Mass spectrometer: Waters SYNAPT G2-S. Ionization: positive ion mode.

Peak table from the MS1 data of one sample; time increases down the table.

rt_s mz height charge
242 473.199 4.1e3 -
246 233.077 5.4e3 -
246 306.137 5.3e3 -
246 139.007 3.6e3 -
246 519.220 3.2e3 -
246 409.147 2.7e3 -
251 369.152 2.0e6 1
251 293.147 3.4e5 -
251 311.149 1.1e5 1
251 135.118 3.2e4 -
251 193.120 2.8e4 -
251 265.144 2.8e4 -
251 184.057 2.1e4 -
251 107.086 2.0e4 -
251 153.128 1.8e4 -
251 247.133 1.4e4 -
251 400.082 1.2e4 -
251 283.154 1.1e4 -
251 275.128 1.1e4 -
251 337.163 7.6e3 -
251 281.078 7.2e3 -
251 295.152 5.5e3 -
251 249.148 5.3e3 -
251 172.977 5.0e3 -
251 118.066 4.9e3 -
251 231.138 4.8e3 -
251 263.067 4.4e3 2
251 199.022 4.2e3 -
251 219.138 3.6e3 -
251 105.071 3.5e3 -
251 123.081 3.1e3 -
251 163.112 2.7e3 -
251 143.086 2.7e3 -
251 201.128 2.6e3 -
251 145.016 2.5e3 -
251 223.133 2.5e3 -
254 271.165 1.0e5 -
254 130.066 8.9e4 -
254 429.173 6.4e4 1
254 130.051 2.0e4 -
254 315.129 1.1e4 -
254 125.097 1.1e4 -
254 129.067 1.0e4 -
254 223.074 3.9e3 -
254 253.142 3.4e3 -
254 267.120 3.1e3 -
254 253.155 3.0e3 -
254 451.153 2.9e3 -
254 449.141 2.9e3 -
259 409.183 2.6e3 -
262 193.062 3.1e4 2
262 391.134 2.0e4 1
262 385.119 1.9e4 1
262 293.138 1.1e4 1
262 431.123 7.1e3 1
262 445.148 5.0e3 -
262 403.090 3.6e3 -
262 203.070 2.9e3 -
266 303.132 1.1e4 -
266 147.117 5.7e3 -
266 211.133 3.4e3 -
266 175.112 3.2e3 -
274 330.228 4.0e4 -
274 285.185 2.0e4 -
274 113.964 3.4e3 -
274 291.120 2.8e3 -
282 249.074 1.1e4 -
282 167.071 3.1e3 -
287 303.087 1.1e4 -
287 203.107 3.3e3 -
291 286.202 1.1e6 1
291 308.184 5.6e3 -
291 249.110 5.1e3 -
294 267.121 8.3e4 1
294 449.179 1.4e4 -
294 283.086 1.0e4 -
294 209.118 5.7e3 -
294 289.103 3.7e3 -
294 271.206 2.9e3 -
302 190.934 4.0e3 -
307 297.167 4.8e3 -
307 268.911 4.0e3 -
310 463.157 1.5e5 -
310 151.076 3.1e4 -
310 240.065 1.7e4 -
310 264.136 1.0e4 -
310 247.133 9.6e3 -
310 265.143 6.0e3 -
310 485.139 5.9e3 -
310 328.212 4.5e3 -
315 223.094 4.2e3 -
319 170.061 2.0e4 -
322 473.198 2.5e4 -
322 286.201 1.2e4 1
322 459.219 4.6e3 -
322 221.154 4.2e3 -
322 407.166 3.1e3 -
327 371.168 8.9e3 -
327 247.096 4.6e3 -
327 137.988 3.2e3 -
330 328.212 3.8e3 -
330 195.912 3.5e3 -
335 310.201 1.2e5 -
335 130.051 2.9e3 -
339 425.178 5.5e3 1
343 369.152 6.2e3 -
343 298.201 2.8e3 -
347 267.121 8.8e3 -
350 330.227 1.4e5 -
350 565.261 7.0e4 -
350 288.217 6.0e4 1
350 331.229 5.7e4 1
350 519.219 5.1e4 -
350 356.242 1.8e4 -
350 469.203 1.8e4 -
350 349.238 7.4e3 -
350 229.143 4.6e3 -
350 374.253 4.6e3 -
350 239.180 3.9e3 -
350 269.136 2.7e3 -
350 293.173 2.6e3 -
350 467.188 2.6e3 -
355 329.175 1.9e5 -
355 527.188 1.4e5 -
355 247.133 1.1e4 -
355 463.157 1.1e4 -
355 201.128 5.5e3 -
355 187.112 5.4e3 -
355 372.238 4.8e3 -
355 435.162 3.9e3 -
355 151.076 3.7e3 -
355 180.102 3.6e3 -
355 203.107 3.2e3 -
359 253.144 2.2e4 -
359 314.223 2.0e4 -
359 275.126 7.8e3 -
359 324.181 7.7e3 -
359 455.225 5.6e3 -
359 400.269 5.3e3 -
359 499.215 4.1e3 -
359 427.157 3.1e3 -
359 385.147 3.0e3 -
364 464.191 1.2e5 1
364 563.246 8.2e4 1
364 300.217 7.6e4 -
364 347.222 6.4e4 -
364 145.065 5.3e4 -
364 329.211 2.9e4 -
364 413.178 1.8e4 1
364 455.188 1.7e4 1
364 247.094 1.1e4 -
364 115.055 1.0e4 -
364 163.076 6.3e3 -
364 117.070 4.5e3 -
364 287.201 4.4e3 -
364 119.086 3.3e3 -
364 207.102 2.7e3 -
364 252.131 2.6e3 -
367 449.178 6.7e3 -
367 379.173 3.8e3 -
372 373.275 2.1e4 -
372 291.120 1.7e4 1
372 297.168 1.7e4 -
372 411.162 1.1e4 -
372 273.110 6.4e3 1
372 507.258 4.6e3 -
372 409.147 4.1e3 -
372 318.212 3.1e3 -
376 310.202 8.2e5 1
376 288.160 1.3e5 -
376 365.121 5.7e4 -
376 535.251 4.8e4 -
376 486.173 3.3e4 -
376 358.259 2.5e4 1
376 493.168 2.3e4 -
376 251.128 1.8e4 -
376 457.205 1.6e4 1
376 285.183 1.5e4 -
376 505.241 7.2e3 -
376 490.266 6.9e3 -
376 203.071 6.8e3 -
376 189.090 6.3e3 -
376 332.183 6.2e3 -
376 271.206 5.7e3 -
376 149.097 5.6e3 -
376 255.211 5.3e3 -
376 121.102 5.2e3 -
376 299.201 5.0e3 -
376 232.997 4.7e3 -
376 165.092 4.5e3 -
376 253.195 3.5e3 -
376 133.102 2.6e3 -
376 323.183 2.6e3 -
379 300.217 6.3e4 -
379 501.231 1.1e4 -
379 503.226 5.9e3 -
379 235.131 5.7e3 -
379 398.254 5.7e3 -
379 337.253 5.3e3 -
379 319.152 4.2e3 -
379 249.185 4.1e3 -
379 237.111 3.4e3 -
379 322.200 3.2e3 -
379 483.220 3.1e3 -
379 325.199 2.6e3 -
379 327.144 2.6e3 -
384 367.137 1.1e5 1
384 344.244 2.2e4 -
384 199.022 2.1e4 1
384 293.137 1.4e4 1
384 336.217 1.2e4 -
384 326.197 1.1e4 -
384 533.236 1.0e4 -
384 453.173 7.6e3 1
384 389.119 7.4e3 -
384 400.270 7.4e3 -
384 191.106 6.7e3 -
384 476.192 5.8e3 -
384 274.144 5.3e3 -
384 172.977 4.4e3 -
384 237.148 4.4e3 -
384 277.142 4.3e3 1
384 123.118 3.8e3 -
384 335.147 3.7e3 -
384 353.158 3.5e3 -
384 351.215 3.0e3 -
384 217.159 2.9e3 -
384 235.170 2.8e3 -
384 147.081 2.8e3 -
384 325.164 2.7e3 -
388 435.199 1.4e4 -
388 453.210 1.3e4 -
388 337.163 1.0e4 -
388 135.118 9.1e3 -
388 529.261 4.5e3 -
388 354.228 4.3e3 -
388 201.165 4.0e3 -
388 249.110 3.7e3 -
388 549.266 3.3e3 -
388 261.148 3.1e3 -
388 437.176 3.1e3 1
388 411.235 2.9e3 -
388 219.175 2.9e3 -
388 107.086 2.8e3 -
393 465.247 5.0e3 -
393 277.179 4.3e3 -
393 351.141 4.0e3 -
393 439.193 3.9e3 -
393 367.210 3.6e3 -
393 135.081 3.5e3 -
393 461.179 2.6e3 -
396 314.233 2.4e5 1
396 356.244 9.3e4 1
396 355.264 3.4e4 -
396 511.251 9.0e3 1
396 279.158 4.4e3 -
396 277.216 2.9e3 -
396 339.178 2.7e3 -
401 295.151 3.2e4 -
401 451.193 1.3e4 1
401 213.147 8.4e3 -
401 204.087 3.7e3 -
401 407.204 3.0e3 -
401 275.163 2.5e3 -
405 358.259 8.0e5 1
405 533.271 1.9e4 -
405 321.168 1.4e4 -
405 439.195 5.9e3 1
405 317.250 4.4e3 -
405 391.136 3.8e3 -
405 589.298 3.6e3 -
405 421.183 3.4e3 -
408 591.313 5.0e4 -
408 357.279 3.1e4 -
408 237.148 1.4e4 1
408 353.193 1.2e4 -
408 161.133 6.3e3 -
408 607.306 6.0e3 -
408 487.228 5.9e3 -
408 363.178 5.3e3 1
408 144.991 3.7e3 -
408 509.236 2.6e3 -
408 354.134 2.6e3 -
413 328.249 1.4e5 -
413 253.142 5.7e3 -
413 415.194 5.1e3 -
413 391.172 2.8e3 -
413 455.224 2.5e3 -
417 209.118 1.1e5 -
417 441.209 3.1e4 1
417 340.248 2.7e4 -
417 291.120 2.4e4 -
417 489.246 9.7e3 -
417 251.128 9.5e3 -
417 393.152 6.6e3 -
417 485.235 6.2e3 -
417 365.194 5.7e3 -
417 261.110 5.7e3 1
417 265.178 4.0e3 -
417 369.152 3.6e3 -
417 343.265 2.9e3 -
417 189.164 2.6e3 -
421 414.300 4.5e4 1
421 255.211 7.5e3 -
421 431.243 5.5e3 -
421 371.259 4.9e3 -
421 437.214 4.6e3 -
421 339.268 2.7e3 1
425 325.163 5.0e3 -
430 443.225 8.0e4 -
430 471.256 1.3e4 1
430 342.264 1.0e4 -
430 465.208 5.9e3 -
433 591.314 1.9e4 -
433 357.279 1.7e4 -
433 339.178 2.9e3 -
437 513.266 1.4e4 1
437 469.240 3.2e3 1
437 279.232 2.7e3 -
441 355.263 2.2e4 -
441 477.209 1.9e4 -
441 359.182 2.8e3 -
445 495.256 2.9e3 -
450 405.224 3.1e3 -
450 537.302 2.6e3 -
453 449.251 5.6e3 -
453 139.988 2.6e3 -
458 316.321 6.5e3 1
458 350.255 3.1e3 1
461 367.209 3.3e3 -
481 337.105 2.6e4 -
481 307.188 4.3e3 1
486 359.240 4.8e4 -
501 243.136 3.2e3 -
506 235.169 7.0e3 -
506 289.154 5.5e3 -
506 360.363 3.4e3 -
514 365.135 4.5e4 1
517 421.231 1.4e4 -
517 269.209 1.1e4 -
517 335.219 8.2e3 1
517 313.235 5.3e3 -
521 335.125 2.7e4 1
521 551.323 7.8e3 -
521 351.099 5.7e3 1
521 449.286 4.6e3 -
521 581.337 3.9e3 -
521 279.193 2.9e3 -
526 301.141 7.0e4 -
526 149.024 2.8e3 -
529 617.368 5.1e3 -
537 283.225 4.6e3 -
537 771.485 4.5e3 -
537 639.407 4.3e3 -
537 228.233 3.2e3 -
542 331.224 1.7e4 -
542 375.251 1.2e4 -
542 419.277 7.9e3 -
542 313.214 5.1e3 -
546 309.204 6.7e3 -
554 577.519 7.1e3 1
554 603.534 6.8e3 1
557 341.267 5.9e4 1
557 297.240 5.7e4 1
557 385.292 3.7e4 1
557 429.318 3.0e4 1
562 427.244 3.8e3 -
566 173.079 7.2e3 1
566 215.126 2.8e3 -
570 311.256 5.7e4 1
570 355.282 1.5e4 1
570 217.105 5.2e3 -
570 170.097 5.0e3 1
570 144.102 3.0e3 -
574 337.235 2.8e4 1
585 325.271 8.9e3 -
585 229.141 3.8e3 -
593 413.323 8.5e3 -
593 369.297 8.0e3 1
593 457.349 5.9e3 -
593 501.375 2.8e3 -
601 550.629 3.1e3 1
637 393.298 2.2e4 -
637 413.266 1.0e4 1
668 441.298 3.5e3 1
735 610.184 5.0e3 1
790 124.088 8.0e3 -
794 829.723 5.2e3 -
797 230.141 3.8e3 -
797 604.537 2.7e3 1
802 247.167 3.1e3 -
806 130.959 4.9e3 -
806 133.930 4.0e3 -
810 101.951 4.5e3 -
810 131.930 4.0e3 -
810 115.958 2.8e3 -
810 142.977 2.7e3 -
822 113.964 1.7e4 1
830 137.988 1.0e4 1
